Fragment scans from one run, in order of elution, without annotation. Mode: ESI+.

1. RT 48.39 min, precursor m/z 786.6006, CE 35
Masse 485.2560 Int. 45 / Masse 486.3728 Int. 36 / Masse 502.3085 Int. 100 / Masse 506.3589 Int. 84 / Masse 524.2231 Int. 97
Masse 675.5980 Int. 44 / Masse 731.3608 Int. 55 / Masse 741.2012 Int. 35 / Masse 766.4077 Int. 58 / Masse 767.5244 Int. 63

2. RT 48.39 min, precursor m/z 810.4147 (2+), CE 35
Masse 666.1450 Int. 24 / Masse 679.7984 Int. 42 / Masse 680.5800 Int. 49 / Masse 722.3647 Int. 14 / Masse 736.3307 Int. 84
Masse 737.0228 Int. 100 / Masse 788.0846 Int. 22 / Masse 801.7913 Int. 19 / Masse 1164.4486 Int. 32 / Masse 1165.4829 Int. 17

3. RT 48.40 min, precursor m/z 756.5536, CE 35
Masse 253.0993 Int. 11 / Masse 478.3276 Int. 15 / Masse 496.3492 Int. 24 / Masse 500.2999 Int. 32 / Masse 625.9637 Int. 13
Masse 645.4510 Int. 18 / Masse 736.3541 Int. 100 / Masse 737.4856 Int. 41 / Masse 738.2966 Int. 23 / Masse 739.0329 Int. 12

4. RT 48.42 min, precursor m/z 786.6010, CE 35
Masse 484.0593 Int. 31 / Masse 502.2974 Int. 26 / Masse 524.3589 Int. 100 / Masse 553.3198 Int. 25 / Masse 643.2114 Int. 25
Masse 672.3776 Int. 30 / Masse 673.6028 Int. 25 / Masse 731.3713 Int. 37 / Masse 751.5554 Int. 27 / Masse 767.0511 Int. 41

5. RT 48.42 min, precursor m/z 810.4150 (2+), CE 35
Masse 680.0651 Int. 76 / Masse 681.0395 Int. 16 / Masse 722.6085 Int. 19 / Masse 736.2977 Int. 87 / Masse 737.1062 Int. 100
Masse 788.5834 Int. 19 / Masse 801.7112 Int. 20 / Masse 1065.4077 Int. 14 / Masse 1164.4686 Int. 28 / Masse 1165.4839 Int. 19

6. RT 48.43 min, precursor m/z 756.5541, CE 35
Masse 478.3249 Int. 25 / Masse 495.2421 Int. 15 / Masse 496.2985 Int. 25 / Masse 500.3981 Int. 34 / Masse 642.9223 Int. 17
Masse 650.2366 Int. 19 / Masse 736.3792 Int. 100 / Masse 737.4766 Int. 30 / Masse 738.4454 Int. 32 / Masse 739.5598 Int. 23

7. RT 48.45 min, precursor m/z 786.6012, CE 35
Masse 502.4210 Int. 77 / Masse 519.1934 Int. 54 / Masse 524.5256 Int. 100 / Masse 673.6561 Int. 43 / Masse 675.4881 Int. 66
Masse 731.3275 Int. 72 / Masse 739.6280 Int. 39 / Masse 766.1531 Int. 49 / Masse 767.2690 Int. 59 / Masse 768.4341 Int. 73

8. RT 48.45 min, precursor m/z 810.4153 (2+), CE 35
Masse 666.2363 Int. 22 / Masse 679.8636 Int. 51 / Masse 680.4754 Int. 60 / Masse 722.5859 Int. 22 / Masse 736.3044 Int. 100
Masse 737.0051 Int. 98 / Masse 788.6072 Int. 18 / Masse 801.7689 Int. 23 / Masse 1164.4888 Int. 36 / Masse 1165.5127 Int. 20

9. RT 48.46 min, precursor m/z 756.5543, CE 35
Masse 478.2225 Int. 85 / Masse 487.0571 Int. 47 / Masse 495.4856 Int. 51 / Masse 496.4529 Int. 96 / Masse 500.5444 Int. 39
Masse 502.4609 Int. 40 / Masse 518.1029 Int. 52 / Masse 684.2792 Int. 37 / Masse 737.2504 Int. 55 / Masse 738.3854 Int. 100

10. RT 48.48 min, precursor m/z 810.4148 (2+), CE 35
Masse 666.1149 Int. 22 / Masse 680.0956 Int. 89 / Masse 681.1533 Int. 15 / Masse 736.4068 Int. 100 / Masse 737.0506 Int. 90
Masse 788.0823 Int. 26 / Masse 801.7988 Int. 24 / Masse 1164.4712 Int. 33 / Masse 1165.4991 Int. 22 / Masse 1221.4485 Int. 16

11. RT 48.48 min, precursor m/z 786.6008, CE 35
Masse 465.2297 Int. 25 / Masse 502.3547 Int. 100 / Masse 506.3937 Int. 68 / Masse 507.5840 Int. 30 / Masse 520.2779 Int. 26
Masse 524.4432 Int. 59 / Masse 672.6302 Int. 54 / Masse 748.5362 Int. 25 / Masse 759.5112 Int. 36 / Masse 768.5493 Int. 50

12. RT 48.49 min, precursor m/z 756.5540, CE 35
Masse 248.9024 Int. 32 / Masse 478.3965 Int. 20 / Masse 496.0817 Int. 100 / Masse 500.4278 Int. 73 / Masse 573.2950 Int. 49
Masse 579.3645 Int. 24 / Masse 627.3600 Int. 20 / Masse 737.2416 Int. 97 / Masse 738.2509 Int. 74 / Masse 739.2492 Int. 22

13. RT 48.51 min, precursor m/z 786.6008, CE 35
Masse 485.1752 Int. 27 / Masse 502.4768 Int. 100 / Masse 506.4679 Int. 45 / Masse 524.4799 Int. 76 / Masse 564.3024 Int. 25
Masse 672.4534 Int. 40 / Masse 673.5698 Int. 49 / Masse 749.3146 Int. 25 / Masse 766.2314 Int. 24 / Masse 768.0585 Int. 30

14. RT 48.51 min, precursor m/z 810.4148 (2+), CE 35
Masse 666.0898 Int. 11 / Masse 679.7860 Int. 25 / Masse 680.6030 Int. 31 / Masse 722.4483 Int. 9 / Masse 723.1548 Int. 8
Masse 736.6993 Int. 100 / Masse 788.2361 Int. 15 / Masse 802.0118 Int. 13 / Masse 1164.4209 Int. 17 / Masse 1165.4996 Int. 12

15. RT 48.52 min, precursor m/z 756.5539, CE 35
Masse 249.1204 Int. 20 / Masse 250.3080 Int. 21 / Masse 478.4094 Int. 22 / Masse 496.3852 Int. 86 / Masse 500.4070 Int. 64
Masse 501.3506 Int. 23 / Masse 573.5405 Int. 20 / Masse 685.6873 Int. 22 / Masse 737.2434 Int. 100 / Masse 738.2809 Int. 74

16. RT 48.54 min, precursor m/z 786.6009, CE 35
Masse 454.9532 Int. 20 / Masse 502.1956 Int. 100 / Masse 506.1589 Int. 35 / Masse 524.4307 Int. 41 / Masse 558.4012 Int. 24
Masse 570.4769 Int. 30 / Masse 675.1831 Int. 22 / Masse 731.3930 Int. 26 / Masse 767.6812 Int. 39 / Masse 768.3667 Int. 25

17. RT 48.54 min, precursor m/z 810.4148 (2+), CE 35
Masse 666.1411 Int. 21 / Masse 680.0781 Int. 87 / Masse 681.1142 Int. 14 / Masse 736.3233 Int. 94 / Masse 737.1376 Int. 100
Masse 788.6055 Int. 16 / Masse 802.1870 Int. 15 / Masse 1065.4150 Int. 13 / Masse 1164.4407 Int. 29 / Masse 1165.5081 Int. 22

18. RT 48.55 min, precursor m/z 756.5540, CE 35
Masse 478.3577 Int. 25 / Masse 495.2130 Int. 24 / Masse 496.2878 Int. 100 / Masse 500.3950 Int. 40 / Masse 501.2977 Int. 14
Masse 502.3265 Int. 12 / Masse 573.4346 Int. 21 / Masse 737.2548 Int. 18 / Masse 738.4555 Int. 29 / Masse 739.6329 Int. 11

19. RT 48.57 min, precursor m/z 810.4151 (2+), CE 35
Masse 679.8094 Int. 40 / Masse 680.4126 Int. 36 / Masse 681.1365 Int. 13 / Masse 722.5851 Int. 17 / Masse 736.3132 Int. 81
Masse 737.0905 Int. 100 / Masse 788.5767 Int. 17 / Masse 801.8313 Int. 26 / Masse 1164.4500 Int. 32 / Masse 1165.5188 Int. 17

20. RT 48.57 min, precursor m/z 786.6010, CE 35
Masse 502.4177 Int. 100 / Masse 503.6155 Int. 35 / Masse 506.3503 Int. 19 / Masse 520.0323 Int. 32 / Masse 524.3997 Int. 43
Masse 672.5308 Int. 31 / Masse 731.4689 Int. 68 / Masse 767.3070 Int. 48 / Masse 768.3735 Int. 22 / Masse 769.2351 Int. 41

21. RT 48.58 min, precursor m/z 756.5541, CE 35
Masse 478.4776 Int. 54 / Masse 496.3052 Int. 85 / Masse 500.2461 Int. 100 / Masse 501.5104 Int. 20 / Masse 502.5503 Int. 18
Masse 518.2161 Int. 16 / Masse 614.4741 Int. 14 / Masse 643.4675 Int. 19 / Masse 737.4277 Int. 72 / Masse 738.4062 Int. 47

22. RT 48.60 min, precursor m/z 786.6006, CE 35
Masse 448.5334 Int. 40 / Masse 485.2310 Int. 48 / Masse 502.4534 Int. 65 / Masse 506.4138 Int. 56 / Masse 524.3308 Int. 100
Masse 536.6269 Int. 43 / Masse 553.4575 Int. 83 / Masse 675.5433 Int. 39 / Masse 766.3423 Int. 45 / Masse 767.4297 Int. 90

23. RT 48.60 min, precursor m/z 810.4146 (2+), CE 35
Masse 679.7755 Int. 41 / Masse 680.5206 Int. 52 / Masse 722.6566 Int. 21 / Masse 736.3177 Int. 89 / Masse 737.0233 Int. 100
Masse 788.0386 Int. 23 / Masse 802.0182 Int. 19 / Masse 1164.4342 Int. 32 / Masse 1165.5032 Int. 18 / Masse 1221.5302 Int. 15

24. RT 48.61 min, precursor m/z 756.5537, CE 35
Masse 478.4645 Int. 18 / Masse 496.4739 Int. 36 / Masse 500.2649 Int. 40 / Masse 501.2038 Int. 28 / Masse 610.5899 Int. 13
Masse 695.5399 Int. 12 / Masse 702.2639 Int. 12 / Masse 736.3149 Int. 100 / Masse 737.3162 Int. 47 / Masse 738.2713 Int. 35

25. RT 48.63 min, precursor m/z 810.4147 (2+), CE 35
Masse 666.1535 Int. 22 / Masse 679.8787 Int. 51 / Masse 680.6062 Int. 44 / Masse 723.1535 Int. 15 / Masse 736.4650 Int. 100
Masse 737.0865 Int. 71 / Masse 788.0955 Int. 25 / Masse 801.9982 Int. 14 / Masse 1164.4390 Int. 30 / Masse 1165.4619 Int. 17

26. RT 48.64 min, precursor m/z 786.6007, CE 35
Masse 502.3526 Int. 100 / Masse 520.0255 Int. 34 / Masse 524.4680 Int. 36 / Masse 553.4876 Int. 56 / Masse 558.4517 Int. 35
Masse 673.5185 Int. 31 / Masse 731.2120 Int. 66 / Masse 767.1529 Int. 58 / Masse 768.8632 Int. 43 / Masse 769.7576 Int. 36

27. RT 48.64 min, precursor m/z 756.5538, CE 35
Masse 235.0165 Int. 26 / Masse 249.2617 Int. 27 / Masse 478.4104 Int. 53 / Masse 495.4673 Int. 22 / Masse 496.4181 Int. 99
Masse 500.2343 Int. 100 / Masse 501.2846 Int. 76 / Masse 587.6622 Int. 30 / Masse 737.3489 Int. 63 / Masse 738.5699 Int. 64

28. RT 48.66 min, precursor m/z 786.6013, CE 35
Masse 485.4964 Int. 43 / Masse 502.4198 Int. 100 / Masse 519.1144 Int. 52 / Masse 524.2861 Int. 58 / Masse 673.4835 Int. 38
Masse 731.3295 Int. 33 / Masse 736.9987 Int. 43 / Masse 767.1119 Int. 45 / Masse 768.3834 Int. 54 / Masse 769.5211 Int. 33

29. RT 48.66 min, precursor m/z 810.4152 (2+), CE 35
Masse 666.0464 Int. 13 / Masse 679.8062 Int. 29 / Masse 680.5431 Int. 28 / Masse 722.6637 Int. 13 / Masse 736.6161 Int. 100
Masse 737.5440 Int. 19 / Masse 788.0737 Int. 15 / Masse 801.7731 Int. 14 / Masse 1164.5250 Int. 19 / Masse 1165.4965 Int. 12

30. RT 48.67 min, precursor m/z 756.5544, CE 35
Masse 478.4183 Int. 29 / Masse 495.1821 Int. 40 / Masse 496.3386 Int. 94 / Masse 500.2364 Int. 77 / Masse 501.3317 Int. 45
Masse 502.3240 Int. 24 / Masse 518.2254 Int. 19 / Masse 737.2193 Int. 100 / Masse 738.4758 Int. 74 / Masse 739.5583 Int. 28

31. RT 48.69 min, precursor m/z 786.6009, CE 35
Masse 502.4547 Int. 49 / Masse 503.5812 Int. 30 / Masse 506.3749 Int. 29 / Masse 520.1031 Int. 78 / Masse 524.2262 Int. 100
Masse 672.4534 Int. 71 / Masse 731.4352 Int. 45 / Masse 737.0984 Int. 31 / Masse 766.9721 Int. 59 / Masse 767.6818 Int. 51

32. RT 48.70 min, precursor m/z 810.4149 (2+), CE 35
Masse 666.0518 Int. 11 / Masse 680.0471 Int. 47 / Masse 680.9946 Int. 13 / Masse 722.6176 Int. 12 / Masse 736.1635 Int. 15
Masse 736.7701 Int. 100 / Masse 788.1270 Int. 14 / Masse 802.0381 Int. 11 / Masse 1164.4583 Int. 20 / Masse 1165.4644 Int. 10

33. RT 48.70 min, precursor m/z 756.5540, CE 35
Masse 495.4151 Int. 30 / Masse 496.2297 Int. 32 / Masse 500.2474 Int. 24 / Masse 501.2644 Int. 52 / Masse 621.5081 Int. 20
Masse 643.5492 Int. 22 / Masse 735.6743 Int. 18 / Masse 736.3376 Int. 66 / Masse 737.3569 Int. 100 / Masse 738.6224 Int. 35

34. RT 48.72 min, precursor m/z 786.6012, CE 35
Masse 485.2893 Int. 39 / Masse 502.5291 Int. 78 / Masse 506.6702 Int. 49 / Masse 524.3192 Int. 100 / Masse 525.2505 Int. 43
Masse 644.7127 Int. 44 / Masse 672.7145 Int. 36 / Masse 731.6050 Int. 56 / Masse 766.9289 Int. 55 / Masse 768.4218 Int. 37

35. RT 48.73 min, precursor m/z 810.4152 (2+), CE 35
Masse 666.0281 Int. 13 / Masse 680.0742 Int. 56 / Masse 681.1159 Int. 10 / Masse 736.5815 Int. 100 / Masse 737.5710 Int. 18
Masse 787.8530 Int. 10 / Masse 788.5437 Int. 9 / Masse 801.7629 Int. 14 / Masse 1164.4465 Int. 19 / Masse 1165.5266 Int. 12

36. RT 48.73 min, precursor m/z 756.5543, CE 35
Masse 478.4709 Int. 48 / Masse 495.2455 Int. 26 / Masse 496.3284 Int. 100 / Masse 500.2812 Int. 64 / Masse 501.3275 Int. 40
Masse 573.6489 Int. 27 / Masse 643.4857 Int. 20 / Masse 737.1241 Int. 52 / Masse 738.3718 Int. 45 / Masse 739.6159 Int. 32

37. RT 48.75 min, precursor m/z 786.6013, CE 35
Masse 483.9588 Int. 48 / Masse 502.3864 Int. 100 / Masse 506.3989 Int. 70 / Masse 524.3774 Int. 49 / Masse 554.7802 Int. 92
Masse 603.5606 Int. 52 / Masse 644.5209 Int. 59 / Masse 672.6815 Int. 45 / Masse 767.4659 Int. 52 / Masse 769.3300 Int. 47

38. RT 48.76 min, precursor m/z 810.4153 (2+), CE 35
Masse 665.9877 Int. 17 / Masse 679.8094 Int. 49 / Masse 680.5754 Int. 50 / Masse 722.7487 Int. 22 / Masse 736.3433 Int. 92
Masse 737.0100 Int. 100 / Masse 788.0355 Int. 30 / Masse 801.8575 Int. 29 / Masse 1164.4873 Int. 32 / Masse 1165.4854 Int. 17

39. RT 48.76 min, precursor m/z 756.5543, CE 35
Masse 478.4863 Int. 28 / Masse 495.4464 Int. 27 / Masse 496.3359 Int. 42 / Masse 500.3500 Int. 37 / Masse 501.3374 Int. 59
Masse 643.2419 Int. 17 / Masse 736.3155 Int. 100 / Masse 737.4509 Int. 59 / Masse 738.3773 Int. 30 / Masse 739.3408 Int. 24

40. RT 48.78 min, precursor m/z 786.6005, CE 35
Masse 485.2584 Int. 31 / Masse 502.2827 Int. 100 / Masse 503.3866 Int. 30 / Masse 520.0032 Int. 26 / Masse 524.1978 Int. 40
Masse 722.9915 Int. 30 / Masse 731.3522 Int. 44 / Masse 743.4848 Int. 33 / Masse 767.2572 Int. 63 / Masse 769.1843 Int. 76

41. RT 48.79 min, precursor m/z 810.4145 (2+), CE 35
Masse 666.0758 Int. 21 / Masse 679.8009 Int. 52 / Masse 680.5141 Int. 50 / Masse 722.4636 Int. 18 / Masse 736.3266 Int. 100
Masse 737.0464 Int. 92 / Masse 788.1566 Int. 30 / Masse 801.8395 Int. 19 / Masse 1164.4519 Int. 33 / Masse 1165.5099 Int. 21

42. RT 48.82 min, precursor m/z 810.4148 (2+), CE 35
Masse 679.8360 Int. 32 / Masse 680.5455 Int. 26 / Masse 722.5779 Int. 15 / Masse 736.5785 Int. 100 / Masse 737.5801 Int. 23
Masse 788.0824 Int. 15 / Masse 801.7339 Int. 15 / Masse 1164.3754 Int. 20 / Masse 1165.5099 Int. 12 / Masse 1221.5422 Int. 10

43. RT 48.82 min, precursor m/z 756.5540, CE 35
Masse 235.0787 Int. 12 / Masse 249.1304 Int. 11 / Masse 478.3227 Int. 20 / Masse 495.4246 Int. 20 / Masse 496.3729 Int. 36
Masse 500.4619 Int. 42 / Masse 501.3932 Int. 100 / Masse 518.2715 Int. 15 / Masse 737.5320 Int. 23 / Masse 738.4333 Int. 23

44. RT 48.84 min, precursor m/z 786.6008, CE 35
Masse 485.2969 Int. 33 / Masse 502.2552 Int. 53 / Masse 506.5658 Int. 56 / Masse 524.4349 Int. 100 / Masse 564.9510 Int. 42
Masse 713.0897 Int. 39 / Masse 731.4058 Int. 71 / Masse 767.4489 Int. 56 / Masse 768.3147 Int. 54 / Masse 769.5560 Int. 71

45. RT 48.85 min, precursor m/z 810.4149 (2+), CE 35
Masse 666.5455 Int. 11 / Masse 679.8502 Int. 31 / Masse 680.6416 Int. 33 / Masse 722.5999 Int. 14 / Masse 736.6026 Int. 100
Masse 737.6149 Int. 19 / Masse 788.0527 Int. 15 / Masse 801.6866 Int. 13 / Masse 1164.4874 Int. 19 / Masse 1165.4736 Int. 10

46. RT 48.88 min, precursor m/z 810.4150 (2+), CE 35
Masse 666.0790 Int. 22 / Masse 679.7891 Int. 38 / Masse 680.6177 Int. 51 / Masse 722.6507 Int. 19 / Masse 736.3786 Int. 100
Masse 737.0645 Int. 86 / Masse 788.1196 Int. 23 / Masse 801.7921 Int. 24 / Masse 1164.4595 Int. 26 / Masse 1165.5172 Int. 18

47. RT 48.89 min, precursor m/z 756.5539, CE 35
Masse 234.8894 Int. 26 / Masse 478.4576 Int. 41 / Masse 495.3791 Int. 67 / Masse 496.3596 Int. 57 / Masse 500.3046 Int. 100
Masse 501.2306 Int. 98 / Masse 502.3560 Int. 60 / Masse 696.7049 Int. 33 / Masse 737.5128 Int. 75 / Masse 738.3937 Int. 84

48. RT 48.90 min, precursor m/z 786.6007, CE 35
Masse 501.7343 Int. 43 / Masse 502.4799 Int. 91 / Masse 520.3871 Int. 69 / Masse 524.1340 Int. 100 / Masse 731.4869 Int. 88
Masse 759.2512 Int. 51 / Masse 767.4254 Int. 45 / Masse 768.4142 Int. 66 / Masse 769.4324 Int. 87 / Masse 771.4625 Int. 86

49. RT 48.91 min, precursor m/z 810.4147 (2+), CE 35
Masse 666.0670 Int. 12 / Masse 680.0748 Int. 47 / Masse 681.0298 Int. 12 / Masse 722.6152 Int. 13 / Masse 736.5832 Int. 100
Masse 737.6130 Int. 20 / Masse 788.0682 Int. 12 / Masse 801.8369 Int. 18 / Masse 1164.4854 Int. 20 / Masse 1165.4738 Int. 10

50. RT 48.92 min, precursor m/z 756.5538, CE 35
Masse 248.9635 Int. 35 / Masse 478.4985 Int. 72 / Masse 495.3408 Int. 44 / Masse 496.4972 Int. 100 / Masse 500.2541 Int. 99
Masse 501.2623 Int. 69 / Masse 502.3447 Int. 28 / Masse 518.1854 Int. 17 / Masse 736.8295 Int. 26 / Masse 737.6458 Int. 56

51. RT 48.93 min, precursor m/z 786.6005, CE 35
Masse 485.2410 Int. 34 / Masse 502.2604 Int. 100 / Masse 503.0958 Int. 27 / Masse 519.2024 Int. 30 / Masse 524.4416 Int. 32
Masse 548.6750 Int. 51 / Masse 731.3532 Int. 30 / Masse 767.0483 Int. 75 / Masse 768.4735 Int. 51 / Masse 769.4405 Int. 37

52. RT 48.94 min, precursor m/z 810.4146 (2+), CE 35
Masse 666.0502 Int. 19 / Masse 680.0588 Int. 83 / Masse 681.0030 Int. 17 / Masse 736.3895 Int. 100 / Masse 737.0462 Int. 83
Masse 788.1013 Int. 25 / Masse 801.9767 Int. 21 / Masse 1065.3887 Int. 14 / Masse 1164.5022 Int. 30 / Masse 1165.4889 Int. 20

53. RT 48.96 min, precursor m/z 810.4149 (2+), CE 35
Masse 680.0543 Int. 49 / Masse 681.0553 Int. 9 / Masse 722.6328 Int. 12 / Masse 736.6240 Int. 100 / Masse 737.5560 Int. 16
Masse 788.0983 Int. 15 / Masse 801.8392 Int. 12 / Masse 1065.4550 Int. 8 / Masse 1164.4485 Int. 17 / Masse 1165.4746 Int. 11

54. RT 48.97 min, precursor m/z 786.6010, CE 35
Masse 485.2273 Int. 54 / Masse 487.0651 Int. 52 / Masse 503.4095 Int. 52 / Masse 506.4814 Int. 56 / Masse 524.2830 Int. 65
Masse 553.7545 Int. 69 / Masse 731.3781 Int. 100 / Masse 767.2748 Int. 53 / Masse 768.4779 Int. 59 / Masse 769.4151 Int. 74

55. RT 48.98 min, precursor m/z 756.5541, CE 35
Masse 478.5238 Int. 16 / Masse 495.5261 Int. 33 / Masse 496.4116 Int. 48 / Masse 500.2053 Int. 36 / Masse 501.3083 Int. 100
Masse 502.2236 Int. 41 / Masse 644.6022 Int. 12 / Masse 737.2318 Int. 54 / Masse 738.3707 Int. 34 / Masse 739.4074 Int. 12

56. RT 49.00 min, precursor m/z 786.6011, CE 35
Masse 485.2512 Int. 50 / Masse 502.2573 Int. 69 / Masse 524.4700 Int. 100 / Masse 603.3980 Int. 33 / Masse 674.5973 Int. 31
Masse 675.5034 Int. 53 / Masse 695.4153 Int. 45 / Masse 731.4733 Int. 70 / Masse 766.7191 Int. 59 / Masse 767.6656 Int. 61

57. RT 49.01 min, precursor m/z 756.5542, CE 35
Masse 478.0845 Int. 30 / Masse 495.2887 Int. 58 / Masse 496.2857 Int. 83 / Masse 500.3707 Int. 76 / Masse 501.2828 Int. 100
Masse 502.3824 Int. 39 / Masse 644.6332 Int. 17 / Masse 737.3219 Int. 22 / Masse 738.5164 Int. 47 / Masse 739.5140 Int. 27

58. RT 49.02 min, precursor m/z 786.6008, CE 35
Masse 267.0308 Int. 65 / Masse 502.2996 Int. 100 / Masse 507.4587 Int. 45 / Masse 524.4451 Int. 52 / Masse 673.4289 Int. 85
Masse 675.3394 Int. 50 / Masse 731.5583 Int. 75 / Masse 751.7088 Int. 45 / Masse 767.2370 Int. 65 / Masse 769.4518 Int. 45

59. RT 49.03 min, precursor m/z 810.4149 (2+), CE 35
Masse 665.7994 Int. 15 / Masse 679.8213 Int. 52 / Masse 680.5942 Int. 63 / Masse 722.6444 Int. 19 / Masse 736.3779 Int. 100
Masse 737.0261 Int. 91 / Masse 788.0909 Int. 30 / Masse 802.0377 Int. 24 / Masse 1164.4003 Int. 35 / Masse 1165.5496 Int. 23

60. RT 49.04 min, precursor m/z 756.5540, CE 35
Masse 235.1282 Int. 29 / Masse 478.3248 Int. 54 / Masse 495.4283 Int. 42 / Masse 496.4446 Int. 79 / Masse 500.3211 Int. 100
Masse 501.3635 Int. 69 / Masse 502.4231 Int. 28 / Masse 643.2523 Int. 19 / Masse 737.4893 Int. 67 / Masse 739.5963 Int. 26

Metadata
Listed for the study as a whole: Jatropha curcas, blank sample
Instrument: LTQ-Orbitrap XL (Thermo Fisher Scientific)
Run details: organism: Jatropha curcas; isolate: KDRI2022_SE15_JC0001; dev stage: stage 1 (female flower-buds)
Title: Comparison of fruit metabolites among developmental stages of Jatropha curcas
